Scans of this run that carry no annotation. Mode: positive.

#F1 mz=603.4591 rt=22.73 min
m=603.4589 i=100
m=455.4668 i=2
m=423.7074 i=2
m=348.2259 i=2
m=347.2192 i=9
m=293.2074 i=6
m=292.1960 i=3
m=291.1925 i=26
m=228.0390 i=2
m=119.9780 i=2

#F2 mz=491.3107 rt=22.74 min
m=491.3105 i=100
m=473.2977 i=14
m=419.2346 i=19
m=381.7420 i=4
m=363.1713 i=64
m=307.1101 i=5
m=92.1060 i=9
m=76.0309 i=3
m=59.0101 i=3

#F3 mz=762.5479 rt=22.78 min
m=762.5490 i=100
m=756.7153 i=8
m=675.1547 i=7
m=277.9560 i=6
m=181.9953 i=9
m=92.0992 i=12
m=83.0123 i=5
m=53.0513 i=5

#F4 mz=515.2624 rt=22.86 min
m=515.2620 i=100
m=446.7225 i=5
m=363.1704 i=5
m=226.9496 i=4
m=201.0180 i=4
m=198.9746 i=5
m=143.0413 i=3
m=92.0993 i=4

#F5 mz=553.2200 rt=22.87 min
m=553.2211 i=100
m=535.2076 i=19
m=534.2803 i=9
m=473.3455 i=9

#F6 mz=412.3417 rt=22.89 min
m=371.1621 i=71
m=366.3366 i=100
m=246.0599 i=70
m=237.2473 i=65
m=128.0704 i=92
m=112.9834 i=58
m=107.9670 i=79
m=80.9482 i=89
m=62.0627 i=54

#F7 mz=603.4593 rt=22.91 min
m=603.4589 i=100
m=466.3990 i=3
m=347.2189 i=13
m=291.1927 i=26
m=226.9797 i=2
m=174.9477 i=2

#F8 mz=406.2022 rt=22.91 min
m=406.2021 i=24
m=313.1441 i=9
m=213.1213 i=12
m=212.1179 i=100
m=195.0918 i=3
m=119.0605 i=3
m=94.0659 i=3

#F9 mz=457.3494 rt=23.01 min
m=457.3510 i=100
m=440.4083 i=13
m=366.3722 i=7
m=184.8259 i=7
m=138.1246 i=5
m=109.1015 i=10
m=63.0258 i=5
m=61.9766 i=5
m=57.0707 i=5

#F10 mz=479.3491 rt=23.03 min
m=479.3488 i=100
m=461.4293 i=4
m=423.3742 i=4
m=403.2793 i=4
m=271.1650 i=5
m=216.9221 i=6
m=163.0955 i=3
m=92.0995 i=8
m=90.9772 i=4
m=80.9482 i=5
m=62.9577 i=3
m=56.0056 i=2
m=51.0674 i=2

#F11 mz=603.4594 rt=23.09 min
m=603.4579 i=100
m=601.2353 i=1
m=583.3180 i=1
m=456.8454 i=1
m=349.2336 i=1
m=348.2227 i=2
m=347.2192 i=12
m=313.2743 i=1
m=293.2084 i=5
m=292.1956 i=4
m=291.1927 i=24
m=95.9175 i=1
m=95.0857 i=1
m=81.9621 i=1

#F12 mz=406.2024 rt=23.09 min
m=406.2020 i=24
m=313.1437 i=9
m=213.1212 i=13
m=212.1178 i=100
m=195.0916 i=5
m=119.0604 i=3
m=94.0655 i=2

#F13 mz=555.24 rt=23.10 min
m=555.2358 i=100
m=538.2306 i=12
m=537.2251 i=28
m=515.2595 i=7
m=487.2238 i=3
m=371.2253 i=3
m=327.2015 i=2
m=263.2512 i=2
m=263.0491 i=2
m=216.9229 i=7
m=212.8995 i=2
m=211.7566 i=2
m=177.1122 i=8
m=142.9386 i=3
m=133.0856 i=16
m=89.0601 i=18

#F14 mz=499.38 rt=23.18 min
m=499.3728 i=100
m=459.3238 i=5
m=439.3792 i=6
m=257.1178 i=19
m=226.9511 i=98
m=158.9637 i=29
m=147.9884 i=4
m=92.0984 i=4
m=90.9771 i=30
m=89.0598 i=4
m=85.0290 i=40

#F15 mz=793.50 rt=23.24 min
m=793.4943 i=100
m=667.8204 i=2
m=605.5428 i=2
m=604.5408 i=14
m=603.5327 i=18
m=577.5135 i=5
m=566.1171 i=2
m=511.2379 i=2
m=500.1953 i=1
m=494.9500 i=1
m=489.2578 i=1
m=409.8263 i=2
m=347.7565 i=1
m=339.2883 i=1
m=255.8885 i=1
m=233.1765 i=1
m=216.9849 i=2
m=216.9225 i=1
m=198.9741 i=44
m=181.1195 i=1

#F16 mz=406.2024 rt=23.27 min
m=406.2026 i=24
m=313.1443 i=7
m=213.1213 i=13
m=212.1180 i=100
m=195.0918 i=5
m=119.0602 i=2
m=94.0655 i=2

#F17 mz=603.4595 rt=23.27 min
m=603.4587 i=100
m=348.2232 i=2
m=347.2203 i=8
m=313.2728 i=2
m=293.2081 i=6
m=292.1964 i=2
m=291.1929 i=26
m=281.2100 i=1
m=216.9230 i=2
m=138.9639 i=1
m=105.0161 i=1

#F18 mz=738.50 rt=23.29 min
m=738.4965 i=7
m=695.4590 i=9
m=639.8013 i=2
m=598.4856 i=9
m=597.4828 i=24
m=576.5051 i=3
m=575.5023 i=10
m=550.4909 i=43
m=549.4870 i=100
m=311.2564 i=3
m=239.2369 i=3
m=237.2205 i=3
m=164.0082 i=31
m=120.9665 i=11

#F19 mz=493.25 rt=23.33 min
m=493.2441 i=53
m=475.3991 i=9
m=419.2357 i=43
m=414.3252 i=23
m=413.3223 i=76
m=401.2085 i=8
m=364.1754 i=13
m=363.1702 i=60
m=357.2375 i=9
m=353.3034 i=9
m=299.2577 i=37
m=195.0029 i=100
m=92.0992 i=10

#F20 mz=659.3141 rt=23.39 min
m=659.3125 i=17
m=322.3056 i=4
m=286.9896 i=100
m=237.7652 i=4
m=167.1321 i=4
m=133.0857 i=6
m=89.0602 i=20
m=83.9035 i=4

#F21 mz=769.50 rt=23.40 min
m=597.4858 i=7
m=593.7825 i=3
m=580.5289 i=8
m=579.5235 i=43
m=578.5197 i=39
m=577.5214 i=8
m=576.5087 i=5
m=575.5020 i=17
m=313.1299 i=3
m=226.9505 i=6
m=195.0026 i=100
m=153.9727 i=4

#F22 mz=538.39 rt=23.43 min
m=538.3892 i=25
m=520.3770 i=9
m=497.2727 i=3
m=458.3526 i=4
m=457.3485 i=10
m=413.3226 i=3
m=353.3065 i=3
m=255.9855 i=2
m=244.9553 i=2
m=216.9223 i=2
m=185.0764 i=8
m=184.0730 i=100
m=104.1071 i=37
m=92.0992 i=5
m=86.0965 i=2
m=85.0285 i=2

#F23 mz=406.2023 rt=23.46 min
m=406.2025 i=24
m=313.1445 i=9
m=213.1214 i=13
m=212.1178 i=100
m=195.0917 i=4
m=119.0859 i=4
m=119.0609 i=3
m=90.9773 i=3

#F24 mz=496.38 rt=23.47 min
m=479.3353 i=3
m=478.3275 i=10
m=325.2730 i=20
m=283.1746 i=3
m=185.0766 i=6
m=184.0730 i=100
m=133.0860 i=4
m=105.1105 i=3
m=104.1073 i=86
m=89.0602 i=4
m=86.0969 i=4

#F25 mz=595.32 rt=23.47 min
m=595.3211 i=100
m=457.1963 i=7
m=433.2687 i=6
m=416.2617 i=8
m=415.2574 i=84
m=354.3080 i=7
m=353.3029 i=21
m=283.0169 i=7
m=265.0079 i=30
m=263.9697 i=5
m=155.0104 i=19
m=142.9383 i=9
m=94.0248 i=5

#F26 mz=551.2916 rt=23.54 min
m=551.2902 i=18
m=534.2814 i=28
m=533.2786 i=63
m=513.4978 i=3
m=397.3094 i=2
m=396.3076 i=8
m=191.8191 i=2
m=184.0731 i=100
m=176.9925 i=3
m=150.1629 i=2
m=123.1179 i=3
m=109.1018 i=3
m=104.1074 i=38
m=90.9772 i=3
m=86.0968 i=3
m=81.0708 i=3

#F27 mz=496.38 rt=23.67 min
m=479.3325 i=4
m=478.3296 i=10
m=325.2730 i=21
m=313.2724 i=2
m=185.0764 i=5
m=184.0731 i=100
m=105.1104 i=4
m=104.1073 i=87
m=86.0969 i=4

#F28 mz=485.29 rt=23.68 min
m=439.8452 i=4
m=314.2764 i=23
m=313.2730 i=100
m=250.9385 i=3
m=232.9278 i=3
m=109.1014 i=4
m=95.0859 i=4
m=83.0860 i=2

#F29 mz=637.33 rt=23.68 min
m=567.2762 i=2
m=483.3253 i=2
m=356.3259 i=3
m=355.3199 i=22
m=311.2584 i=7
m=284.0222 i=6
m=283.0184 i=100
m=265.0110 i=2
m=176.9915 i=2
m=89.0603 i=2

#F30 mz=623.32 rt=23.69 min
m=623.3151 i=16
m=592.0319 i=2
m=589.4775 i=2
m=443.2557 i=2
m=427.5152 i=2
m=380.8986 i=2
m=362.8835 i=3
m=342.3078 i=3
m=341.3041 i=26
m=284.0229 i=3
m=283.0182 i=100
m=265.0094 i=4
m=260.0760 i=2
m=245.0351 i=2
m=133.0863 i=2
m=104.1071 i=9

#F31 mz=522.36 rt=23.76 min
m=503.1876 i=2
m=467.2067 i=19
m=449.1965 i=13
m=285.0043 i=2
m=228.9787 i=4
m=185.0769 i=6
m=184.0732 i=100
m=104.1072 i=32
m=86.0970 i=5

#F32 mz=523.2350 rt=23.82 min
m=523.2338 i=6
m=467.2070 i=11
m=449.1937 i=8
m=339.2886 i=5
m=285.0049 i=2
m=228.9780 i=6
m=185.0769 i=6
m=184.0731 i=100
m=104.1073 i=35
m=86.0968 i=4

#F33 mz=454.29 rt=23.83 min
m=393.2379 i=5
m=314.2760 i=18
m=313.2732 i=100
m=300.2612 i=7
m=299.2572 i=25
m=283.2815 i=2
m=282.9026 i=2
m=282.2786 i=11
m=268.9113 i=2
m=155.0102 i=11
m=133.0858 i=3
m=123.1169 i=3
m=109.1013 i=2
m=97.1016 i=2
m=95.0859 i=3
m=92.0990 i=3
m=89.0602 i=6
m=85.1017 i=2
m=81.0705 i=2
m=76.0762 i=2
m=71.0860 i=2
m=69.0703 i=2

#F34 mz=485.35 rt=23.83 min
m=485.3441 i=23
m=449.2669 i=2
m=439.8422 i=3
m=314.2767 i=25
m=313.2733 i=100
m=155.0104 i=3
m=123.1170 i=2
m=109.1015 i=4
m=95.0860 i=4
m=83.0861 i=2

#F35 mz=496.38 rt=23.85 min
m=479.3305 i=3
m=478.3282 i=11
m=325.2730 i=25
m=185.0765 i=5
m=184.0731 i=100
m=133.0857 i=2
m=105.1105 i=4
m=104.1073 i=78
m=89.0603 i=2
m=86.0968 i=5

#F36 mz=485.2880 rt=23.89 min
m=314.2766 i=24
m=313.2732 i=100
m=155.0099 i=3
m=123.1169 i=3
m=109.1014 i=7
m=97.1016 i=2
m=95.0859 i=7
m=83.0861 i=4
m=81.0704 i=3
m=69.0706 i=3

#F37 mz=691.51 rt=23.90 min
m=551.4935 i=12
m=550.4900 i=57
m=549.4871 i=100
m=313.2730 i=2
m=311.2585 i=4
m=239.2383 i=3
m=237.2213 i=6
m=135.1166 i=2
m=121.1016 i=2

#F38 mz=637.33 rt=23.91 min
m=637.3354 i=32
m=483.3295 i=8
m=357.0552 i=8
m=356.3245 i=6
m=355.3197 i=27
m=312.2613 i=6
m=311.2574 i=30
m=284.0216 i=6
m=283.0186 i=100
m=265.0077 i=3
m=195.0023 i=3
m=176.9923 i=12
m=133.0858 i=5
m=104.1074 i=3
m=89.0604 i=6

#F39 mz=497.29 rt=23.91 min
m=479.3326 i=4
m=478.3277 i=10
m=326.2767 i=9
m=325.2730 i=37
m=313.2743 i=2
m=185.0768 i=6
m=184.0731 i=100
m=105.1105 i=5
m=104.1073 i=87
m=86.0969 i=5

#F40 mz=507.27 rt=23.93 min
m=490.3280 i=14
m=313.2736 i=6
m=195.0026 i=18
m=184.0730 i=100
m=104.1073 i=63
m=86.0967 i=4

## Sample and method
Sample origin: Theonella swinhoei
MS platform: Q Exactive
Preparation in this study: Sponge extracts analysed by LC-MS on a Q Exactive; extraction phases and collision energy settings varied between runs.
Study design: Extracts of Theonella swinhoei (white chemotype) sponges from Israel and Japan were analysed by LC-MS to study production of theonellamide peptides. Runs cover whole sponge, separated cell fractions and different extraction or acquisition settings.
Material: sponge tissue
Dataset: Theonella swinhoei (white chemotype)
Repository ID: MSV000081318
